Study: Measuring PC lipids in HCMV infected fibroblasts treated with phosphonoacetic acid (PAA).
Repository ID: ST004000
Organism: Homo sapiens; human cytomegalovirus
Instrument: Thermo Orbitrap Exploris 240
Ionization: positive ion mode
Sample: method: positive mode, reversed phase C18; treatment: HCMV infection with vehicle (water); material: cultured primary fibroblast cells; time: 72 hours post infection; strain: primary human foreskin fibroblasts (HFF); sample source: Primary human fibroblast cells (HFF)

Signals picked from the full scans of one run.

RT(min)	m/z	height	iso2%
13.20	869.7935	1.4e5	-
13.20	562.4017	1.1e5	-
13.20	1008.8950	9.6e4	-
13.20	213.2042	8.1e4	-
13.22	920.8646	1.7e5	-
13.22	934.9158	1.7e5	-
13.22	862.6468	8.0e4	-
13.22	574.4460	7.3e4	-
13.24	780.7590	6.7e5	-
13.24	794.7747	6.5e5	14
13.24	745.6256	2.8e5	-
13.24	762.7122	1.8e5	-
13.24	1119.9288	1.8e5	-
13.24	1431.3604	1.7e5	-
13.24	490.3890	1.5e5	-
13.24	804.7593	1.0e5	-
13.24	640.6624	9.4e4	-
13.24	846.8048	8.2e4	-
13.24	556.2548	7.6e4	-
13.24	614.4831	7.2e4	-
13.25	467.4936	9.0e4	-
13.25	1027.9460	8.6e4	-
13.25	468.3889	7.0e4	-
13.27	800.7281	3.3e5	-
13.27	763.7153	2.0e5	-
13.28	946.8801	2.0e5	-
13.28	890.8532	1.8e5	-
13.28	974.9469	1.0e5	-
13.28	249.1850	7.2e4	-
13.30	984.8947	2.8e5	-
13.30	1068.9896	1.3e5	-
13.30	485.4675	7.4e4	-
13.32	920.8419	1.3e5	-
13.32	970.8582	1.3e5	-
13.32	230.2114	8.6e4	-
13.32	496.4196	7.8e4	-
13.33	792.7591	7.4e5	-
13.33	755.6676	4.5e5	-
13.33	806.7748	4.5e5	-
13.33	820.7901	3.4e5	-
13.33	771.6421	9.0e4	-
13.33	591.4364	8.0e4	-
13.33	556.4414	8.0e4	-
13.35	834.8058	5.9e5	-
13.35	950.9109	5.3e5	21
13.35	978.9394	3.7e5	-
13.35	964.9261	2.6e5	-
13.35	1026.9423	1.2e5	-
13.35	512.4155	7.0e4	-
13.36	992.9575	5.3e5	26
13.36	972.8957	1.5e5	-
13.36	826.7433	1.4e5	-
13.36	1010.9116	1.1e5	-
13.36	533.4028	8.3e4	-
13.38	439.4622	1.3e5	-
13.38	431.2376	1.0e5	-
13.40	707.4908	1.1e5	-
13.40	550.4101	8.7e4	-
13.41	1018.9730	5.4e5	32
13.41	976.9264	4.2e5	-
13.41	1004.9553	3.6e5	25
13.41	990.9418	2.6e5	-
13.41	1092.3075	1.4e5	-
13.41	1054.9734	8.6e4	-
13.41	804.6038	7.6e4	-
13.43	780.7591	1.0e5	-
13.43	939.8348	1.0e5	-
13.43	592.4572	8.1e4	-
13.43	558.4510	7.7e4	-
13.44	575.1750	9.5e4	-
13.44	438.3786	8.9e4	-
13.44	207.1855	7.4e4	-
13.44	687.2014	7.4e4	-
13.46	1002.9422	5.0e5	-
13.46	781.6831	4.8e5	25
13.46	819.5169	3.6e5	-
13.46	279.0933	3.4e5	-
13.46	805.5497	1.9e5	-
13.46	743.6679	1.1e5	-
13.48	860.8218	8.5e5	19
13.48	1044.9889	6.7e5	38
13.48	832.7903	6.0e5	-
13.48	846.8059	4.8e5	30
13.48	1030.9731	4.4e5	33
13.48	1016.9580	3.5e5	-
13.48	803.7386	2.9e5	-
13.48	965.8507	1.7e5	-
13.48	797.6576	1.4e5	-
13.49	612.1825	8.9e4	-
13.49	907.2600	7.1e4	-
13.51	582.8621	1.0e5	-
13.51	760.8220	9.2e4	-
13.51	531.4622	8.3e4	-
13.51	206.1903	8.2e4	-
13.51	651.8661	7.7e4	-
13.51	237.1961	7.5e4	-
13.52	764.7276	1.6e5	-
13.52	226.1995	1.1e5	-
13.54	986.9107	8.1e5	33
13.54	1071.0050	4.4e5	24
13.54	1028.9578	3.3e5	-
13.54	1056.9891	2.9e5	-
13.54	1042.9745	2.2e5	-
13.54	226.2166	1.9e5	-
13.54	866.8533	1.6e5	-
13.54	318.2443	9.2e4	-
13.54	512.4155	9.1e4	-
13.56	991.8664	1.1e5	-
13.56	753.5682	9.4e4	-
13.57	802.7437	3.4e5	-
13.57	760.5850	2.5e5	-
13.57	845.7945	1.1e5	-
13.57	950.9473	9.5e4	-
13.57	886.8378	9.3e4	-
13.59	948.8949	1.4e5	-
13.59	311.2344	1.1e5	-
13.59	844.7913	1.0e5	-
13.59	976.9623	9.8e4	-
13.59	1129.3158	8.6e4	-
13.60	892.8689	1.8e5	-
13.60	610.6245	1.0e5	-
13.60	236.1727	7.6e4	-
13.60	908.2584	7.2e4	-
13.60	695.7222	7.0e4	-
13.62	922.8571	4.2e5	-
13.62	306.2902	8.6e4	-
13.62	1054.9736	8.5e4	-
13.64	768.7589	1.2e5	-
13.64	1097.0205	1.0e5	-
13.64	719.4355	7.3e4	-
13.65	1012.9258	1.9e5	47
13.65	1059.0006	1.2e5	-
13.65	251.1642	8.8e4	-
13.67	1487.4216	8.4e5	58
13.67	773.6574	4.6e5	-
13.67	1492.3768	3.9e5	-
13.67	1147.9597	3.0e5	-
13.67	974.9110	2.1e5	-
13.67	735.7012	1.9e5	-
13.67	705.4206	1.1e5	-
13.67	240.2323	9.8e4	-
13.67	582.8620	9.3e4	-
13.67	300.0722	9.2e4	-
13.67	545.4390	8.2e4	-
13.67	1055.9776	7.8e4	-
13.67	800.5949	7.5e4	-
13.67	700.2529	6.9e4	-
13.68	948.8727	5.1e5	-
13.68	828.7590	2.7e5	-
13.68	239.2248	1.5e5	-
13.68	386.3784	1.1e5	-
13.68	394.3468	9.9e4	-
13.68	893.6580	9.8e4	-
13.68	533.4391	9.6e4	-
13.70	1000.9269	1.3e5	-
13.70	835.2391	8.7e4	-
13.70	550.4101	7.6e4	-
13.75	862.8368	7.4e5	27
13.75	834.8061	6.7e5	-
13.75	848.8215	4.4e5	-
13.75	783.6986	4.4e5	-
13.75	936.8950	3.7e5	-
13.75	805.7542	2.3e5	-
13.75	978.9429	1.6e5	-
13.75	520.4358	1.0e5	-
13.75	207.1856	7.5e4	-
13.77	799.6725	1.6e5	-
13.77	1174.9798	9.5e4	-
13.78	497.3814	7.3e4	-
13.80	1047.0042	6.1e5	35
13.80	1004.9575	4.8e5	-
13.80	1032.9863	4.8e5	20
13.80	1018.9740	3.0e5	-
13.80	854.7753	1.9e5	-
13.80	855.7785	1.6e5	-
13.80	967.8663	1.5e5	-
13.80	712.4863	1.1e5	-
13.80	311.2344	8.3e4	-
13.80	468.3889	7.9e4	-
13.80	651.8657	7.8e4	-
13.80	558.4515	6.9e4	-
13.81	907.2596	8.8e4	-
13.81	496.4201	7.8e4	-
13.81	612.1822	7.2e4	-
13.83	753.5683	9.3e4	-
13.83	778.5536	8.9e4	-
13.85	1073.0204	8.6e5	30
13.85	1030.9732	7.6e5	-
13.85	1044.9890	5.2e5	-
13.85	1059.0044	5.1e5	27
13.85	993.8814	1.9e5	-
13.85	1203.3351	7.7e4	-
13.85	707.4912	6.9e4	-
13.86	1009.8559	9.2e4	-
13.86	468.0050	7.2e4	-
13.88	808.7906	3.6e5	-
13.88	804.7592	2.7e5	-
13.88	850.8377	2.5e5	-
13.88	846.8058	1.2e5	-
13.88	754.7432	1.1e5	-
13.88	489.3133	9.2e4	-
13.88	531.4621	9.0e4	-
13.88	467.4932	7.5e4	-
13.89	1014.9421	8.5e5	29
13.89	766.7436	5.8e5	-
13.89	1099.0365	4.4e5	26
13.89	771.6985	2.3e5	-
13.89	1085.0213	2.1e5	-
13.89	823.8092	1.2e5	-
13.89	1019.8971	1.1e5	-
13.89	237.1961	8.8e4	-
13.89	582.8624	7.7e4	-
13.91	1056.9890	3.1e5	-
13.91	1071.0056	1.7e5	-
13.91	324.2468	6.9e4	-
13.93	792.7591	1.0e5	-
13.93	491.3925	7.4e4	-
13.93	821.1901	6.9e4	-
13.96	920.9000	1.9e5	-
13.96	976.9274	1.3e5	-
13.97	1004.9935	9.6e4	-
13.97	872.8214	9.1e4	-
13.97	217.1069	6.8e4	-
13.99	830.7747	2.7e5	-
14.01	367.3765	1.8e5	-
14.01	1241.3445	1.1e5	-
14.01	724.5337	9.5e4	-
14.01	862.6478	7.8e4	-
14.01	205.0859	7.2e4	-
14.02	950.8888	1.8e5	-
14.02	1002.9426	1.3e5	-
14.02	562.4019	8.9e4	-
14.02	988.9650	8.2e4	-
14.02	547.4184	7.6e4	-
14.04	549.2406	1.3e5	-
14.05	810.8061	3.8e5	-
14.05	760.7022	3.1e5	-
14.05	946.9165	1.5e5	-
14.05	890.8903	1.3e5	-
14.05	574.4469	1.0e5	-
14.05	821.5217	8.7e4	-
14.05	1125.0514	7.7e4	-
14.07	796.7903	6.6e5	21
14.07	754.7433	4.7e5	-
14.07	759.6994	3.9e5	-
14.07	386.3783	1.5e5	-
14.07	443.2192	1.3e5	-
14.07	940.8851	9.9e4	-
14.07	592.4572	8.6e4	-
14.07	530.4203	7.4e4	-
14.09	856.7903	5.0e5	-
14.09	801.6883	4.5e5	-
14.09	1517.4685	4.1e5	79
14.09	261.1485	3.8e5	-
14.09	898.8371	1.6e5	-
14.09	590.4776	1.0e5	-
14.09	680.7027	1.0e5	-
14.09	467.3825	9.1e4	-
14.10	807.7719	6.8e5	17
14.10	964.9262	4.7e5	23
14.10	1175.9910	4.2e5	46
14.10	1548.4395	3.3e5	-
14.10	763.7324	2.3e5	-
14.10	1006.9733	2.1e5	-
14.10	1171.0360	2.1e5	-
14.10	738.5495	1.1e5	-
14.10	591.4364	1.1e5	-
14.10	312.3260	9.1e4	-
14.10	1040.9572	9.1e4	-
14.10	453.4779	8.5e4	-
14.10	550.4101	8.0e4	-
14.10	712.4861	7.5e4	-
14.12	1049.0186	2.1e5	-
14.12	564.4256	1.1e5	-
14.12	705.4213	9.7e4	-
14.12	1020.9898	8.0e4	-
14.12	556.2548	7.4e4	-
14.13	1277.8550	1.4e5	-
14.13	687.2014	1.0e5	-
14.13	324.2466	9.7e4	-
14.13	626.2819	8.6e4	-
14.15	1075.0360	5.0e5	29
14.15	1047.0043	3.0e5	-
14.15	995.8982	1.2e5	-
14.17	1032.9889	4.1e5	-
14.17	1061.0196	3.3e5	35
14.17	468.3889	8.8e4	-
14.18	806.7745	4.6e5	-
14.18	848.8219	2.0e5	-
14.18	890.8673	1.6e5	-
14.18	811.7301	1.5e5	-
14.18	907.2599	9.0e4	-
14.20	1016.9574	8.3e5	26
14.20	1059.0044	3.6e5	-
14.20	1073.0212	2.7e5	-
14.20	882.8061	2.2e5	-
14.20	862.8369	1.3e5	-
14.20	753.5682	9.1e4	-
14.22	1101.0511	3.7e5	38
14.22	1087.0353	2.6e5	-
14.22	1021.9140	1.1e5	-
14.22	1085.0207	9.4e4	-
14.25	1042.9738	2.9e5	35
14.25	1100.0391	8.1e4	-
14.26	1315.3617	9.7e4	-
14.26	1086.0245	8.1e4	-
14.28	832.7914	1.5e5	-
14.28	762.2180	9.1e4	-
14.28	238.1672	6.9e4	-
14.30	794.7746	2.9e5	-
14.30	836.8217	1.7e5	-
14.30	878.8683	1.0e5	-
14.30	799.7303	1.0e5	-
14.30	879.8722	1.0e5	-
14.30	852.8511	7.6e4	-
14.31	498.2434	9.4e4	-
14.33	614.4834	7.1e4	-
14.33	236.1725	6.9e4	-
14.34	948.9315	1.2e5	-
14.34	707.4908	7.6e4	-
14.36	1353.3697	1.0e5	-
14.36	217.1071	8.4e4	-
14.36	300.0721	8.1e4	-
14.36	661.6163	7.7e4	-
14.38	858.8057	2.7e5	-
14.38	685.4357	8.6e4	-
14.38	800.5943	7.3e4	-
14.38	974.9478	7.2e4	-
14.38	901.8561	6.9e4	-
14.39	582.8620	1.1e5	-
14.39	206.1903	9.6e4	-
14.41	538.5384	1.5e5	-
14.41	908.2583	9.5e4	-
14.42	907.2601	7.9e4	-
14.42	467.4936	7.7e4	-
14.42	531.4621	6.9e4	-
14.44	468.0050	8.3e4	-
14.44	561.1595	8.2e4	-
14.46	1281.0513	3.9e5	49
14.46	1365.1458	1.4e5	-
14.46	1077.0516	1.2e5	-
14.46	1063.0332	1.1e5	-
14.46	872.6506	1.1e5	-
14.46	1035.0060	9.7e4	-
14.46	438.3786	7.6e4	-
14.47	866.8681	8.3e5	24
14.47	782.7748	7.5e5	15
14.47	787.7303	6.0e5	22
14.47	838.8371	5.8e5	-
14.47	992.9576	2.5e5	-
14.47	653.6750	2.3e5	-
14.47	1547.5182	1.9e5	-
14.47	803.7032	1.8e5	-
14.47	884.8223	1.7e5	-
14.47	1351.1297	1.3e5	-
14.47	726.5025	1.3e5	-
14.47	485.4672	8.2e4	-
14.47	556.2548	7.9e4	-
14.47	207.1856	6.9e4	-
14.49	282.2216	1.9e5	-
14.49	1389.3816	1.6e5	-
14.49	906.2592	1.1e5	-
14.49	779.5940	1.1e5	-
14.49	577.4208	1.0e5	-
14.49	680.7030	9.6e4	-
14.49	240.2323	8.7e4	-
14.49	829.7205	7.9e4	-
14.49	251.1641	7.9e4	-
14.50	892.8836	6.8e5	26
14.50	864.8529	5.2e5	-
14.50	878.8684	4.5e5	-
14.50	1018.9731	4.5e5	29
14.50	813.7460	4.4e5	19
14.50	1089.0515	1.4e5	-
14.50	520.4358	9.0e4	-
14.50	574.4467	8.1e4	-
14.52	1103.0676	2.1e5	-
14.52	835.8050	2.0e5	-
14.52	1061.0202	1.8e5	-
14.52	1075.0359	9.0e4	-
14.52	444.4046	8.4e4	-
14.54	1115.0678	9.9e4	-
14.55	1044.9888	2.5e5	45
14.55	443.2197	8.9e4	-
14.57	834.8063	2.6e5	-
14.57	277.1798	1.2e5	-
14.57	1129.0838	9.5e4	-
14.57	213.2042	7.6e4	-
14.57	719.4363	7.4e4	-
14.58	1426.3919	9.8e4	-
14.58	614.4824	7.5e4	-
14.58	575.1749	7.1e4	-
14.60	1071.0062	1.4e5	-
14.60	211.1936	9.7e4	-
14.60	876.8533	7.9e4	-
14.62	687.2017	8.7e4	-
14.62	384.3471	7.0e4	-
14.68	860.8219	2.0e5	-
14.68	907.2602	9.4e4	-
14.70	822.8060	1.6e5	-
